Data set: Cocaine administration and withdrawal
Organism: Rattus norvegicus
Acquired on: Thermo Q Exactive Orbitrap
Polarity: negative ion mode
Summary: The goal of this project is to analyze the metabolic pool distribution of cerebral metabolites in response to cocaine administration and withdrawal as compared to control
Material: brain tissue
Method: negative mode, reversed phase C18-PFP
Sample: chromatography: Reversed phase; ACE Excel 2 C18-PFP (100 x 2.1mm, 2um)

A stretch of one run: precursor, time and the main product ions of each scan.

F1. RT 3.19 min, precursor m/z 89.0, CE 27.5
89.0   1.00, 88.0   0.05

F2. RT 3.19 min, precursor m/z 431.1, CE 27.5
351.1   1.00, 319.1   0.72, 349.2   0.41,
352.2   0.23, 275.1   0.16, 320.2   0.14,
305.1   0.12, 350.4   0.12, 387.1   0.09,
413.1   0.07, 273.2   0.07, 243.2   0.07,
386.1   0.06, 241.1   0.06, 412.1   0.05,
222.0   0.04, 276.1   0.04, 317.1   0.03

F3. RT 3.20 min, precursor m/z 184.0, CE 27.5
165.1   1.00, 139.0   0.83, 88.9   0.58,
166.0   0.31, 140.0   0.25, 124.9   0.17,
141.0   0.16, 137.1   0.15, 109.3   0.13,
155.1   0.12, 97.2   0.12, 69.1   0.11,
167.0   0.08, 184.2   0.07, 153.0   0.06,
123.2   0.06, 96.4   0.05, 132.1   0.05

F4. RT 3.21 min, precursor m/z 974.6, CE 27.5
953.2   1.00, 952.6   0.76, 930.7   0.35,
937.7   0.24, 960.3   0.23, 959.5   0.13,
944.0   0.10, 931.5   0.07, 943.3   0.07,
938.4   0.04, 916.2   0.04, 944.6   0.03,
915.4   0.03, 887.0   0.03, 951.5   0.03,
921.7   0.02, 956.0   0.02, 908.8   0.02

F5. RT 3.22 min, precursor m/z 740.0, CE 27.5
629.0   1.00, 629.8   0.08, 722.3   0.03

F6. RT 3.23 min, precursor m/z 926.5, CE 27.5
881.5   1.00, 867.7   0.79, 895.5   0.78,
813.9   0.73, 858.5   0.61, 904.4   0.58,
903.5   0.45, 908.1   0.44, 906.8   0.36,
905.4   0.35, 734.5   0.34, 908.8   0.32,
866.4   0.30, 882.5   0.30, 705.5   0.30,
336.3   0.30, 847.1   0.29, 816.4   0.28

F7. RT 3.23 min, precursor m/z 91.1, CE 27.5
90.9   1.00, 70.9   0.09, 58.9   0.07,
89.0   0.05

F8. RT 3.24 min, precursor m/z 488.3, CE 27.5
408.2   1.00, 406.2   0.22, 409.2   0.20,
265.2   0.19, 407.6   0.14, 470.5   0.13,
471.4   0.05, 376.6   0.04, 375.8   0.04,
469.5   0.04, 444.2   0.03, 415.4   0.03,
326.0   0.03, 455.9   0.03, 426.2   0.03

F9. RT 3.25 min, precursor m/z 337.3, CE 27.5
293.1   1.00, 294.1   0.19

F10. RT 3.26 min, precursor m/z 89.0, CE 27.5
88.9   1.00, 71.0   0.01

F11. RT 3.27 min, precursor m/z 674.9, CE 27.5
337.1   1.00, 293.1   0.33, 277.0   0.09,
278.1   0.03, 291.9   0.03, 338.1   0.03

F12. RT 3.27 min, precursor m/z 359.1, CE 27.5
315.0   1.00, 316.1   0.19, 313.1   0.05

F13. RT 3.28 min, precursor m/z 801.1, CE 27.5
690.0   1.00, 690.9   0.14, 668.1   0.02

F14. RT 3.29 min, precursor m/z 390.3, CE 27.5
372.0   1.00, 303.2   0.26, 373.2   0.15,
346.0   0.14, 301.0   0.08, 249.2   0.08,
243.1   0.07, 330.2   0.06, 331.3   0.05,
304.2   0.04, 347.1   0.03, 328.2   0.03,
345.0   0.03

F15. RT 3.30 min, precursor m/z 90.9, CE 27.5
90.9   1.00, 70.9   0.08, 59.0   0.05,
89.0   0.05

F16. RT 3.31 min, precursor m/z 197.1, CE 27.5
124.9   1.00, 165.0   0.30, 181.0   0.24,
153.0   0.10, 178.9   0.06, 154.0   0.06,
197.3   0.03, 134.8   0.03, 126.1   0.02

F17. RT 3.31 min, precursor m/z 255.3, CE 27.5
211.1   1.00, 180.1   0.16, 236.9   0.14,
212.0   0.10, 74.0   0.08, 131.0   0.08,
87.0   0.04, 255.4   0.04, 234.1   0.03

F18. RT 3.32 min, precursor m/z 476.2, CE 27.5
281.1   1.00, 282.0   0.05, 194.1   0.04

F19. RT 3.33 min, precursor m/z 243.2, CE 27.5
225.1   1.00, 200.0   0.44, 181.1   0.35,
199.1   0.30, 226.1   0.18, 183.0   0.16,
227.0   0.10, 74.0   0.05, 131.0   0.05,
182.1   0.05, 201.1   0.04, 198.2   0.02,
184.1   0.02

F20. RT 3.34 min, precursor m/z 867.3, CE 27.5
848.5   1.00, 857.8   0.45, 845.8   0.45,
835.2   0.29, 757.1   0.27, 808.2   0.23,
853.5   0.22, 850.3   0.20, 854.9   0.19,
858.5   0.18, 687.6   0.17, 837.3   0.16,
756.0   0.16, 821.4   0.16, 824.6   0.16,
849.1   0.14, 623.5   0.14, 822.4   0.13

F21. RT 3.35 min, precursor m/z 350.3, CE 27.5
263.0   1.00, 245.1   0.21, 211.1   0.11,
264.0   0.04, 332.1   0.03, 331.1   0.02

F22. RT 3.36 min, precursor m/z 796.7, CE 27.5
784.8   1.00, 752.3   0.69, 779.3   0.20,
753.0   0.19, 778.5   0.13, 773.2   0.08,
746.9   0.05, 758.5   0.04, 785.9   0.04,
746.3   0.04, 709.8   0.03, 733.1   0.03,
780.1   0.02, 764.8   0.02, 747.5   0.02

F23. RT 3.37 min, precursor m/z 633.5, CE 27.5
589.5   1.00, 590.6   0.25, 423.3   0.24,
226.2   0.22, 211.0   0.19, 208.1   0.16,
616.2   0.10, 424.3   0.07, 615.3   0.07,
614.3   0.06, 522.4   0.04, 310.0   0.04,
379.3   0.03, 518.8   0.03, 209.3   0.03,
212.1   0.02, 194.2   0.02, 278.2   0.02

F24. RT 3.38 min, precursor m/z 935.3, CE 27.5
539.3   1.00, 637.2   0.92, 917.2   0.51,
926.1   0.50, 619.3   0.45, 638.3   0.31,
540.3   0.25, 620.3   0.22, 917.9   0.18,
557.2   0.10, 916.3   0.10, 858.0   0.05,
655.5   0.05, 639.3   0.05, 541.5   0.04,
903.2   0.04, 866.5   0.04, 927.1   0.03

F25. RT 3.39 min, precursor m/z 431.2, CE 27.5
349.2   1.00, 351.2   0.75, 319.1   0.74,
305.2   0.38, 273.2   0.30, 350.3   0.23,
275.2   0.16, 320.2   0.10, 352.3   0.10,
317.2   0.09, 241.1   0.09, 355.3   0.09,
412.2   0.08, 306.1   0.08, 413.2   0.08,
243.2   0.07, 386.2   0.07, 287.1   0.05

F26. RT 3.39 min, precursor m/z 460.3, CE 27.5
281.0   1.00, 282.2   0.11, 137.0   0.04

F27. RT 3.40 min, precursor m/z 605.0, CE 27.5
414.1   1.00, 412.1   0.19, 588.2   0.04

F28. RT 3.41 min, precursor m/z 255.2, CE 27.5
193.1   1.00, 237.0   0.98, 238.2   0.19,
194.1   0.14, 153.9   0.09, 210.1   0.07,
210.9   0.06, 255.3   0.04, 240.0   0.02

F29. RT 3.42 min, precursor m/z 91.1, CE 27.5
90.9   1.00, 71.0   0.07, 58.9   0.05,
88.9   0.04

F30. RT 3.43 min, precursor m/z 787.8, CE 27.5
778.6   1.00, 779.6   0.20, 769.6   0.11,
770.3   0.09, 763.8   0.08, 728.5   0.05,
772.8   0.03, 771.5   0.03, 710.1   0.02,
765.5   0.02, 758.3   0.02

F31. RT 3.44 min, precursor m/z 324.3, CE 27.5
306.2   1.00, 205.1   0.75, 280.1   0.38,
262.2   0.29, 249.1   0.27, 307.2   0.18,
206.2   0.14, 263.2   0.11, 281.2   0.07,
250.1   0.04, 283.4   0.04, 267.2   0.02,
279.0   0.02

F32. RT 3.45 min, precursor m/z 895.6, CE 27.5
880.1   1.00, 865.1   0.70, 871.6   0.48,
871.0   0.33, 850.2   0.19, 856.6   0.15,
865.9   0.14, 880.9   0.12, 855.9   0.10,
877.1   0.09, 862.2   0.06, 851.0   0.05,
841.2   0.05, 787.5   0.03, 796.2   0.02

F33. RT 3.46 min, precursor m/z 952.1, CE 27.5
922.1   1.00, 928.6   0.80, 927.9   0.58,
936.8   0.53, 937.5   0.39, 913.2   0.37,
907.1   0.27, 923.1   0.16, 934.2   0.13,
919.3   0.09, 938.1   0.08, 898.7   0.06,
844.7   0.05, 913.9   0.05, 934.9   0.04,
892.1   0.04, 908.1   0.03, 904.2   0.03

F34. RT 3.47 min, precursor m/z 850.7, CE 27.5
739.7   1.00, 740.4   0.11

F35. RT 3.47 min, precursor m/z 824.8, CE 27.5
765.1   1.00, 760.8   0.26, 769.6   0.22,
717.2   0.17, 811.4   0.15, 726.6   0.06,
718.0   0.06, 812.4   0.06, 725.8   0.05,
713.6   0.05, 766.2   0.04, 761.5   0.04,
708.2   0.04, 714.4   0.03, 808.1   0.03,
709.2   0.02, 770.3   0.02, 683.9   0.02

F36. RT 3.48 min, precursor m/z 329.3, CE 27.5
271.2   1.00, 311.2   0.34, 272.3   0.16,
312.2   0.07, 285.2   0.06, 254.2   0.05,
253.1   0.05, 267.3   0.03, 116.1   0.02

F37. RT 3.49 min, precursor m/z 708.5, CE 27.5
693.5   1.00, 678.5   0.46, 684.4   0.41,
663.5   0.07, 690.6   0.06, 685.4   0.06,
669.7   0.04, 694.5   0.04, 675.7   0.03,
670.5   0.03, 593.2   0.03

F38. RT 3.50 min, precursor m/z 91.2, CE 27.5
90.9   1.00, 70.9   0.08, 59.0   0.05,
88.9   0.04

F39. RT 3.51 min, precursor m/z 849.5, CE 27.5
816.0   1.00, 739.5   0.29, 811.6   0.19,
760.8   0.13, 789.9   0.10, 826.5   0.09,
794.2   0.09, 776.0   0.08, 836.9   0.08,
833.5   0.07, 708.6   0.05, 828.3   0.05,
812.4   0.05, 817.1   0.04, 832.2   0.04,
627.2   0.04, 827.5   0.04, 819.0   0.04

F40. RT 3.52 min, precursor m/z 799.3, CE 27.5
765.0   1.00, 765.6   0.87, 739.1   0.81,
709.8   0.60, 743.3   0.57, 783.2   0.55,
775.6   0.38, 766.5   0.34, 760.8   0.30,
744.2   0.24, 680.2   0.23, 708.7   0.22,
710.7   0.21, 754.2   0.19, 767.6   0.17,
786.5   0.13, 693.9   0.09, 787.6   0.09

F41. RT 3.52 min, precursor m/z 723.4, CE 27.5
707.8   1.00, 703.6   0.10, 712.1   0.08,
696.9   0.07, 689.2   0.05, 703.0   0.03,
709.0   0.03, 710.8   0.02, 712.8   0.02

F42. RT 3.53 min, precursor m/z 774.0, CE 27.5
758.6   1.00, 754.2   0.15, 763.0   0.06,
760.8   0.06, 757.9   0.04, 717.1   0.04,
755.1   0.04, 726.1   0.03

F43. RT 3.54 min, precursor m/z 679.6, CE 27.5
652.7   1.00, 516.9   0.18, 649.0   0.14,
649.8   0.12, 647.5   0.09, 609.0   0.09,
506.9   0.07, 635.1   0.06, 644.1   0.05,
472.2   0.05, 609.8   0.05, 660.0   0.04,
653.9   0.04, 625.5   0.04, 624.4   0.03,
631.7   0.03, 655.0   0.03, 517.7   0.03

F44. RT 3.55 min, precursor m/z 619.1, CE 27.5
606.6   1.00, 603.1   0.17, 483.9   0.07,
607.5   0.05, 473.7   0.04, 610.0   0.03,
477.8   0.03, 472.0   0.02

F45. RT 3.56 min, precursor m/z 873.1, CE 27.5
860.8   1.00, 828.4   0.54, 855.4   0.35,
861.7   0.22, 857.4   0.11, 848.3   0.10,
854.4   0.10, 780.2   0.09, 785.9   0.08,
856.5   0.07, 829.2   0.06, 862.9   0.05,
790.5   0.05, 850.1   0.05, 823.7   0.05,
849.3   0.04, 832.8   0.04, 858.1   0.04

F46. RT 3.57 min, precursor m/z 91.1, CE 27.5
91.1   1.00, 70.9   0.09, 59.0   0.05,
88.9   0.03

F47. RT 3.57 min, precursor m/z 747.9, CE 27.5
714.6   1.00, 703.6   0.88, 732.4   0.54,
737.1   0.18, 689.0   0.16, 692.5   0.14,
710.2   0.11, 667.3   0.09, 516.8   0.07,
728.2   0.06, 710.9   0.05, 725.0   0.04,
709.5   0.04, 698.6   0.03, 708.4   0.03,
689.8   0.03, 712.0   0.03, 733.3   0.02

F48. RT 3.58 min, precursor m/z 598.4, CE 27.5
585.8   1.00, 589.4   0.71, 562.6   0.65,
516.9   0.57, 571.4   0.56, 459.1   0.16,
506.7   0.10, 559.1   0.09, 510.9   0.07,
566.7   0.07, 567.5   0.06, 577.9   0.06,
582.7   0.04, 582.1   0.04, 553.9   0.03,
583.7   0.03, 479.3   0.03, 472.0   0.03

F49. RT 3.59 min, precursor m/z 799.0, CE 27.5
765.3   1.00, 754.4   0.80, 783.4   0.32,
787.7   0.22, 761.2   0.11, 776.1   0.08,
775.3   0.07, 764.7   0.05, 760.5   0.04,
749.8   0.03, 708.5   0.03, 766.9   0.03,
750.6   0.02, 680.1   0.02, 660.3   0.02

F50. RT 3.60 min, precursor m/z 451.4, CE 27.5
225.1   1.00, 433.3   0.51, 434.3   0.16,
367.3   0.15, 226.2   0.12, 351.3   0.03,
368.4   0.03, 333.2   0.03, 309.3   0.02

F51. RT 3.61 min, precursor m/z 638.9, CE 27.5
603.3   1.00, 626.4   0.60, 612.0   0.37,
516.8   0.23, 629.9   0.17, 622.7   0.10,
617.9   0.07, 599.7   0.05, 517.4   0.05,
506.9   0.04, 606.9   0.03, 526.9   0.03,
608.4   0.03, 472.1   0.03, 628.8   0.03,
461.9   0.02, 541.9   0.02

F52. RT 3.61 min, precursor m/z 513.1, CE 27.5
451.3   1.00, 495.2   0.25, 470.4   0.17,
494.2   0.16, 496.2   0.13, 469.1   0.11,
468.3   0.10, 383.2   0.09, 481.4   0.09,
435.7   0.08, 498.1   0.08, 424.3   0.07,
368.8   0.06, 398.2   0.06, 491.5   0.05,
415.4   0.05, 384.2   0.05, 301.6   0.05

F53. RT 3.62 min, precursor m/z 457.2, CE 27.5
377.2   1.00, 345.2   0.77, 375.2   0.38,
346.3   0.22, 343.3   0.18, 378.1   0.18,
376.3   0.14, 313.3   0.12, 344.2   0.03,
438.2   0.03, 314.2   0.03, 440.4   0.03,
412.7   0.02

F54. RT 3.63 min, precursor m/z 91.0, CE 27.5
90.9   1.00, 71.0   0.07, 59.0   0.05,
89.0   0.02

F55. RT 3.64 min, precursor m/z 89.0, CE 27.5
88.9   1.00

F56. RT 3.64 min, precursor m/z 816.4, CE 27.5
796.5   1.00, 801.3   0.87, 800.6   0.68,
805.4   0.47, 456.5   0.30, 807.8   0.28,
491.8   0.24, 786.0   0.21, 585.0   0.20,
753.1   0.17, 757.5   0.16, 779.6   0.16,
770.9   0.15, 797.3   0.15, 803.1   0.14,
604.6   0.14, 791.8   0.13, 798.4   0.12

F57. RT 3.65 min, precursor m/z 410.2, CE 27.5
392.2   1.00, 281.1   0.54, 263.1   0.53,
128.0   0.27, 393.2   0.20, 219.0   0.10,
264.2   0.09, 282.2   0.06, 348.2   0.05,
367.2   0.05, 366.3   0.04, 374.2   0.03,
146.0   0.02, 328.9   0.02

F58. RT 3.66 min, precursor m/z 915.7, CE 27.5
906.7   1.00, 907.5   0.20, 898.1   0.08,
899.1   0.03, 897.3   0.03

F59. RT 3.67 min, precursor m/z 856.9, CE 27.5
797.1   1.00, 793.0   0.20, 801.7   0.18,
717.1   0.09, 843.4   0.09, 792.2   0.05,
844.3   0.03, 746.5   0.03, 718.1   0.03,
796.0   0.02, 702.1   0.02, 827.9   0.02

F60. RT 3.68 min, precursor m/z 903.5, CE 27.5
885.4   1.00, 619.3   0.59, 562.3   0.35,
732.4   0.33, 886.4   0.31, 754.3   0.28,
789.6   0.24, 641.4   0.24, 505.3   0.22,
755.4   0.18, 585.4   0.17, 738.4   0.16,
470.3   0.16, 397.2   0.14, 733.3   0.14,
471.4   0.12, 563.3   0.11, 448.2   0.11
